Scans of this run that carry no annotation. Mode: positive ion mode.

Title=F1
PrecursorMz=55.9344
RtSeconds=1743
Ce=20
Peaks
55.9338, 1000
53.3429, 80

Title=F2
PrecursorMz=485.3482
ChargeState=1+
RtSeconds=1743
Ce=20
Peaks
359.2005, 1000
57.0723, 773
87.0422, 758
223.8696, 742
291.2248, 606
426.9431, 576
248.2083, 485
206.9043, 424
306.2353, 409
340.9852, 136

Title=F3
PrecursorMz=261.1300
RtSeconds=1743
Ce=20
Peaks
261.1280, 1000
116.9612, 508
56.7452, 148
236.9778, 148

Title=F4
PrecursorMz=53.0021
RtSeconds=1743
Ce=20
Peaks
53.0013, 1000

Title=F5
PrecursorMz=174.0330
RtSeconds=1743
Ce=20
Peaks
56.9655, 1000
51.0187, 774
125.7344, 127
149.2166, 127
150.2359, 127

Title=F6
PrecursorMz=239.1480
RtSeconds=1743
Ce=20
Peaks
45.0327, 1000
73.0276, 824
43.0194, 647
89.0648, 618
148.9713, 485
165.0002, 441

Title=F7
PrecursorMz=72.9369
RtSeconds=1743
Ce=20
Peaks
55.9336, 1000
44.3274, 360
54.6061, 360

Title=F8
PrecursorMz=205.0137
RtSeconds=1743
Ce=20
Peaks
117.9307, 1000
56.9468, 755
70.9601, 531
51.1594, 184
93.4209, 184
162.4996, 184

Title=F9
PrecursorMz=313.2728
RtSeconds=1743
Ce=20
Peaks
43.7922, 1000
45.3620, 1000
97.8411, 1000
119.8583, 1000
156.2752, 1000
203.3052, 1000
254.7035, 1000
301.3859, 1000

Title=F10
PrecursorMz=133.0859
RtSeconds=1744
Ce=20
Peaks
99.0449, 1000
109.0855, 1000

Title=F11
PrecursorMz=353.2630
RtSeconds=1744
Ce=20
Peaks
57.0737, 1000
71.0856, 695
46.0357, 415
254.9394, 354
73.0274, 329
116.9072, 256
97.9577, 110
246.1823, 110

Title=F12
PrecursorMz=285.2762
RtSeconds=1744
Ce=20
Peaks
57.0699, 1000
149.6047, 108
209.3033, 108

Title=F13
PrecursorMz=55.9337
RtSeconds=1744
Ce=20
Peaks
55.9332, 1000
53.9230, 130

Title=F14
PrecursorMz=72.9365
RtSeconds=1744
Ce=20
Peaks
55.9368, 1000
50.3788, 196

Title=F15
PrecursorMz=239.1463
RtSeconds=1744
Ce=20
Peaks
45.0323, 1000
69.0310, 676
45.3385, 250
128.0359, 132

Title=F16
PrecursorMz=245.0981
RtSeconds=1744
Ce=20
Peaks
43.0537, 1000
58.0636, 836
81.0703, 590
198.1945, 148

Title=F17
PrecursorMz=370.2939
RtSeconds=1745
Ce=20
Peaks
187.0877, 1000
61.0396, 741
242.7498, 689
227.1305, 672
165.1609, 638
294.9837, 552
41.0387, 517
43.0532, 172
100.9562, 155
203.9601, 155
226.0591, 155
238.0970, 155

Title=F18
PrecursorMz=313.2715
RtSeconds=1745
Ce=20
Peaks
67.0530, 1000
209.0514, 932
74.0300, 849
109.0988, 781
244.9013, 438
94.0417, 123
179.2116, 123

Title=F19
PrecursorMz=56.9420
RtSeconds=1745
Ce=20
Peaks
44.8300, 1000

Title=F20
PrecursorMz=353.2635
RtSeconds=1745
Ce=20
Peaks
45.0333, 1000
41.0401, 939
71.0860, 837
165.0919, 816
80.9532, 653
43.0590, 612
280.1027, 531
133.0848, 245
200.9723, 184
224.8885, 184
241.7829, 184

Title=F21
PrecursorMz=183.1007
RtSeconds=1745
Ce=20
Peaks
42.2745, 1000
95.8150, 1000

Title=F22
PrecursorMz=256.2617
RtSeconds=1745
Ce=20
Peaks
57.0687, 1000
41.0385, 615
45.0342, 517
41.9400, 99
66.0617, 99
237.8933, 99

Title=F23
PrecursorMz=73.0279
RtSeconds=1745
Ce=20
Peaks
48.6810, 1000
51.5943, 1000

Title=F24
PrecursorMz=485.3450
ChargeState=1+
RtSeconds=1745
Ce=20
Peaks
45.0335, 1000
58.0728, 486
359.2055, 319
291.2493, 290
305.1217, 290
282.8257, 275
336.8165, 232
342.9949, 138
43.0444, 65
68.0592, 65
232.0917, 65
294.2794, 65
300.7314, 65
313.9789, 65
408.0315, 65
483.1793, 65

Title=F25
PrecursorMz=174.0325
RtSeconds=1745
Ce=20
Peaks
74.8164, 1000
95.6582, 1000
97.8799, 1000
153.3263, 1000

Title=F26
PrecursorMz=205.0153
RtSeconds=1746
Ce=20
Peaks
66.7431, 1000

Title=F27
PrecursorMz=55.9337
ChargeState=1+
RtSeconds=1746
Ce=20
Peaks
55.9339, 1000

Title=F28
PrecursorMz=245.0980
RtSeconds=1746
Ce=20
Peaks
71.0864, 1000
53.0423, 535
245.0965, 535
57.0692, 437
115.0853, 141

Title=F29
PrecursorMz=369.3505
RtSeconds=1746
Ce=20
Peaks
132.0888, 1000
61.0396, 964
91.0566, 839
45.0338, 804
369.3475, 696
105.0683, 679
45.0439, 179
56.0205, 161
203.9781, 161
214.1976, 161

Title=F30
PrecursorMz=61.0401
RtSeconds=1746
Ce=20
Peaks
43.9848, 1000
42.8230, 145

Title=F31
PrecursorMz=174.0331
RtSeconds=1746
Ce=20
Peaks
58.2324, 1000
70.3868, 1000

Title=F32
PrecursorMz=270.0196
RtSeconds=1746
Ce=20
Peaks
254.2449, 1000
132.9032, 674
55.9350, 500
228.9546, 348
87.0366, 196
174.0563, 196

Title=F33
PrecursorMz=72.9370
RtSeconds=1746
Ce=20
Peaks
56.9334, 1000

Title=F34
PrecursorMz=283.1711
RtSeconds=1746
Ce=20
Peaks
45.0325, 1000
57.0690, 522
41.0378, 513
79.9469, 425
55.0541, 407
111.1159, 381
73.9531, 345
170.9414, 168
107.3198, 80
144.9829, 80
252.1015, 80

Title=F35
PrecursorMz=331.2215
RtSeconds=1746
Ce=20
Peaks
55.9341, 1000
162.8785, 500
132.9032, 492
208.9490, 443
331.2236, 385
43.0164, 377
57.0698, 369
41.0550, 361
191.9498, 344
149.9065, 320
147.9813, 287
148.9887, 279
305.7927, 271
210.9435, 238
271.9894, 221
262.9771, 82
42.0133, 74
235.7986, 74
314.3690, 74

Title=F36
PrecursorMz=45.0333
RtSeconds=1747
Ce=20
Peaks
40.1020, 1000

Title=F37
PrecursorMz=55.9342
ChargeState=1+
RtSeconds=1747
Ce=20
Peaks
55.9346, 1000
44.6093, 188
46.2235, 188
48.6108, 188

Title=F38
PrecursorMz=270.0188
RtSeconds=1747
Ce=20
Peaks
121.0656, 1000
42.0407, 607
82.1183, 114
108.8525, 114
118.8555, 114
139.0699, 114
265.2043, 114

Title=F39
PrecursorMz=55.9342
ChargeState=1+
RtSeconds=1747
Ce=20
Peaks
55.9335, 1000

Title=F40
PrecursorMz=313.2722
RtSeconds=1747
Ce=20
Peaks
56.9646, 1000
256.9077, 830
209.0579, 553
57.0772, 192
142.8204, 192

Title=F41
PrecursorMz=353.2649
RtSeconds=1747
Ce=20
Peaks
41.0390, 1000
71.0861, 877
291.9174, 754
353.2607, 569
55.9747, 138
312.1324, 138
323.1463, 138

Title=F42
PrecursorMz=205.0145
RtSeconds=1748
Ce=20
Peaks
78.0466, 1000
146.9467, 667
46.8045, 167
83.1240, 167
94.3193, 167
119.6382, 167
123.7053, 167

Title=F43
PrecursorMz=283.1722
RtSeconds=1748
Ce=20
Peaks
45.0333, 1000
43.0552, 807
125.0934, 379
97.1006, 290
137.9491, 282
41.0378, 274
58.9410, 266
57.0697, 210
120.0270, 73
163.4085, 73
165.9539, 73
280.5102, 73

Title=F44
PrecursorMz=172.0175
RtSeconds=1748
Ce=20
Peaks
74.4525, 1000

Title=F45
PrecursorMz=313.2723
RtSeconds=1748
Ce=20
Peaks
60.0452, 1000
57.0322, 877
61.0395, 754
98.9743, 754
244.9709, 702
190.9463, 562
231.2066, 158
236.2622, 158
239.2504, 158
293.3041, 158

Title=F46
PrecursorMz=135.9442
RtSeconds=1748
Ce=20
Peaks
40.1996, 1000
48.1408, 1000

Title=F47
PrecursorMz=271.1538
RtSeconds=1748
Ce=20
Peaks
43.0548, 1000
103.0515, 951
254.2469, 598
120.9499, 354
229.0880, 134
204.8050, 110
206.7801, 110

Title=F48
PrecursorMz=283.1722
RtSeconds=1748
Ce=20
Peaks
45.0339, 1000
241.4869, 591
41.0382, 371
55.0597, 371
148.8576, 333
85.1005, 303
46.9873, 295
265.2509, 288
156.1434, 265
180.9680, 265
57.0785, 151
87.3580, 68
137.6537, 68
194.8521, 68

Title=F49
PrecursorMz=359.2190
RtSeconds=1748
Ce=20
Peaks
287.7032, 1000
209.8886, 696
298.9026, 518
41.0381, 393
315.9426, 161

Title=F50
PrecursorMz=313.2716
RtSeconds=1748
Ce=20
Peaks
43.0556, 1000
47.0378, 952
40.9876, 508
169.9070, 476
55.0536, 190
196.0782, 143
293.0727, 143
296.1698, 143

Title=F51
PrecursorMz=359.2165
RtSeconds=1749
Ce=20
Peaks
359.2145, 1000
61.0409, 385
185.9287, 308
128.0625, 286
162.8308, 286
301.2166, 225
145.0582, 126
341.1564, 49

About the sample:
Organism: Homo sapiens
MS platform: Bruker TIMS tof MS
Extract: FASP residue (concentrate)
Material: urine
This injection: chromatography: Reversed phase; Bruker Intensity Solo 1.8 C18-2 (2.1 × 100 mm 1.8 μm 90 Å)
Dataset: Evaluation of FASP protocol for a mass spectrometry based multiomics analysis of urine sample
